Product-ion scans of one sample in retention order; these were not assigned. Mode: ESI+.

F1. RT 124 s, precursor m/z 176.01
78.9972 : 4; 97.0077 : 25; 106.9920 : 38; 125.0026 : 100; 148.0186 : 4; 158.0030 : 24
176.0135 : 16

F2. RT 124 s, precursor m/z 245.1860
83.0856 : 3; 100.0758 : 4; 100.1121 : 80; 111.0442 : 3; 117.1388 : 7; 209.1652 : 21
210.1494 : 4; 227.1756 : 9; 245.1861 : 100

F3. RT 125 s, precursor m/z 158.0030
78.9971 : 8; 97.0076 : 45; 106.9918 : 44; 125.0024 : 100

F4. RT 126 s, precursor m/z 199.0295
78.9972 : 3; 97.0077 : 17; 106.9920 : 39; 125.0026 : 100; 158.0030 : 44; 176.0135 : 31
188.9733 : 3

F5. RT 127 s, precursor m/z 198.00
156.9747 : 5; 174.9851 : 100; 179.9904 : 4; 198.0011 : 35

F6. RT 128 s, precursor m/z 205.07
78.9972 : 7; 97.0077 : 46; 106.9920 : 6; 123.0233 : 19; 125.0026 : 13; 133.0076 : 43
135.0233 : 6; 151.0183 : 100; 153.0337 : 11; 163.9404 : 5; 167.0497 : 7; 177.0341 : 4
179.0496 : 90; 181.9514 : 3

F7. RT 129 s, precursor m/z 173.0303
99.0033 : 11; 122.0193 : 63; 132.0036 : 20; 149.9406 : 4; 150.0143 : 100

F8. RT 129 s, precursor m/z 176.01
78.9972 : 4; 97.0077 : 26; 106.9920 : 38; 125.0026 : 100; 148.0185 : 4; 158.0030 : 23
176.0135 : 16

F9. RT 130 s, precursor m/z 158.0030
78.9971 : 8; 97.0076 : 45; 106.9919 : 43; 125.0024 : 100

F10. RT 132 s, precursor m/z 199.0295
78.9972 : 3; 97.0077 : 18; 106.9920 : 38; 125.0026 : 100; 158.0030 : 45; 176.0135 : 30

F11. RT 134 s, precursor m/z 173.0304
99.0033 : 11; 122.0194 : 63; 132.0037 : 19; 149.9406 : 3; 150.0144 : 100

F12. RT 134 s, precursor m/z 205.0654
78.9972 : 7; 97.0077 : 45; 106.9919 : 6; 123.0234 : 20; 125.0027 : 13; 133.0077 : 43
135.0233 : 6; 151.0184 : 100; 153.0340 : 9; 167.0497 : 7; 177.0341 : 4; 179.0497 : 90
195.0444 : 3; 205.0655 : 26

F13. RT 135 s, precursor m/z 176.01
78.9972 : 4; 97.0077 : 25; 106.9920 : 37; 125.0026 : 100; 148.0185 : 4; 158.0030 : 23
176.0135 : 15

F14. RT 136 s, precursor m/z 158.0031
78.9972 : 8; 97.0076 : 45; 106.9919 : 44; 125.0024 : 100

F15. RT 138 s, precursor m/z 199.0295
78.9972 : 3; 97.0077 : 18; 106.9920 : 40; 125.0026 : 100; 158.0031 : 45; 176.0136 : 30

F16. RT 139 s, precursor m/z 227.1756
79.0543 : 3; 83.0494 : 2; 83.0858 : 2; 93.0700 : 2; 96.0809 : 15; 97.0648 : 2
100.1121 : 41; 113.1074 : 2; 114.0914 : 11; 128.0706 : 2; 135.0805 : 2; 163.0753 : 3
167.0702 : 3; 181.0859 : 2; 184.9694 : 2; 185.9686 : 4; 208.9550 : 2; 209.1650 : 34
227.1756 : 100

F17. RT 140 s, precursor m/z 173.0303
99.0033 : 10; 122.0193 : 62; 132.0037 : 20; 149.9406 : 3; 150.0143 : 100

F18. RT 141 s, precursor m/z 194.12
107.0491 : 4; 124.0505 : 1; 135.0442 : 45; 142.9787 : 1; 148.0189 : 2; 148.1125 : 2
162.0913 : 5; 166.0293 : 2; 170.9732 : 3; 176.0706 : 4; 176.1069 : 6; 194.1179 : 100

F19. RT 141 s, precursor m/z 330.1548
80.0498 : 7; 88.0395 : 3; 95.0493 : 6; 95.0856 : 9; 107.0858 : 8; 108.0809 : 3
112.0397 : 8; 119.0858 : 4; 121.1012 : 8; 126.0550 : 3; 152.0706 : 12; 161.0966 : 7
167.0944 : 4; 174.1280 : 4; 175.1120 : 4; 185.0959 : 7; 192.1016 : 10; 198.0402 : 4
198.0762 : 3; 200.0916 : 19; 201.0907 : 3; 202.1225 : 33; 203.1075 : 14; 214.1237 : 4
220.1337 : 27; 230.1180 : 17; 248.1282 : 87; 266.1094 : 3; 266.1387 : 80; 276.1228 : 22
294.1335 : 54; 312.1439 : 100; 312.1809 : 4; 330.1540 : 51

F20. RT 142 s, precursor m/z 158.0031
78.9972 : 9; 97.0076 : 46; 106.9919 : 45; 125.0025 : 100

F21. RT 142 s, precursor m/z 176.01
78.9972 : 4; 97.0077 : 26; 106.9920 : 37; 125.0026 : 100; 148.0185 : 5; 158.0030 : 23
176.0135 : 16

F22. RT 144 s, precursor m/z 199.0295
78.9972 : 4; 97.0077 : 19; 106.9920 : 39; 125.0026 : 100; 158.0031 : 45; 176.0136 : 30

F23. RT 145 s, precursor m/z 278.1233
98.0601 : 3; 158.0814 : 100; 204.0869 : 7

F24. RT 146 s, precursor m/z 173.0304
99.0034 : 11; 122.0194 : 62; 132.0037 : 19; 150.0144 : 100

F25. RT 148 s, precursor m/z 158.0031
78.9972 : 9; 97.0076 : 45; 106.9919 : 43; 125.0025 : 100

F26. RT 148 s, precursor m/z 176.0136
78.9972 : 4; 97.0077 : 25; 106.9920 : 37; 125.0026 : 100; 148.0187 : 5; 158.0031 : 22
176.0136 : 16

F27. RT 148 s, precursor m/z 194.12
107.0495 : 4; 120.0812 : 1; 135.0442 : 44; 162.0915 : 4; 166.0293 : 2; 166.0865 : 2
176.0144 : 2; 176.0707 : 3; 176.1069 : 4; 194.1180 : 100

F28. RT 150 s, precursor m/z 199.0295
78.9972 : 3; 97.0077 : 18; 106.9920 : 40; 125.0026 : 100; 158.0031 : 44; 176.0135 : 30

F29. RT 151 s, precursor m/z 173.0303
99.0033 : 11; 122.0193 : 63; 132.0037 : 20; 150.0143 : 100

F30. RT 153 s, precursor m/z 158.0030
78.9972 : 9; 97.0076 : 45; 106.9919 : 42; 125.0024 : 100

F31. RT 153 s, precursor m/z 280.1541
93.0700 : 6; 111.0806 : 2; 121.0648 : 4; 124.0758 : 24; 251.9150 : 1; 262.0721 : 1
262.1053 : 2; 262.1428 : 3; 280.1546 : 100

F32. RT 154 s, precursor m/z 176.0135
78.9972 : 4; 97.0077 : 27; 106.9920 : 38; 125.0026 : 100; 148.0186 : 5; 158.0031 : 24
176.0135 : 17

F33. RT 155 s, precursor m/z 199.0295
78.9972 : 3; 97.0077 : 19; 106.9920 : 40; 125.0026 : 100; 158.0030 : 44; 176.0135 : 31

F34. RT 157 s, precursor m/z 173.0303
99.0033 : 11; 122.0193 : 64; 132.0036 : 20; 150.0143 : 100

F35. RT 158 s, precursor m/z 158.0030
78.9972 : 9; 97.0076 : 45; 106.9919 : 43; 125.0024 : 100

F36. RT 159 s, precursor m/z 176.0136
78.9972 : 4; 97.0077 : 26; 106.9920 : 37; 125.0026 : 100; 148.0186 : 4; 158.0030 : 23
176.0135 : 16

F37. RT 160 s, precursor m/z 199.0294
78.9972 : 3; 97.0077 : 18; 106.9920 : 38; 125.0026 : 100; 158.0030 : 44; 176.0135 : 30

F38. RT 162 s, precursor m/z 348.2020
79.0546 : 3; 98.0600 : 5; 172.0970 : 3; 190.1075 : 11; 294.1693 : 19; 312.1802 : 100
330.1911 : 38; 348.2027 : 34

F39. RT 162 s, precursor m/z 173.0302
99.0033 : 11; 122.0193 : 63; 132.0036 : 20; 150.0143 : 100

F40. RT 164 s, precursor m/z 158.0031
78.9972 : 9; 97.0076 : 45; 106.9919 : 42; 125.0024 : 100

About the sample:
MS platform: Q-Exactive
This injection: extract: filtered (DOM); material: culture dissolved organic matter; run type: medium control
Project: Pseudonitzschia Metabolomes
Tags: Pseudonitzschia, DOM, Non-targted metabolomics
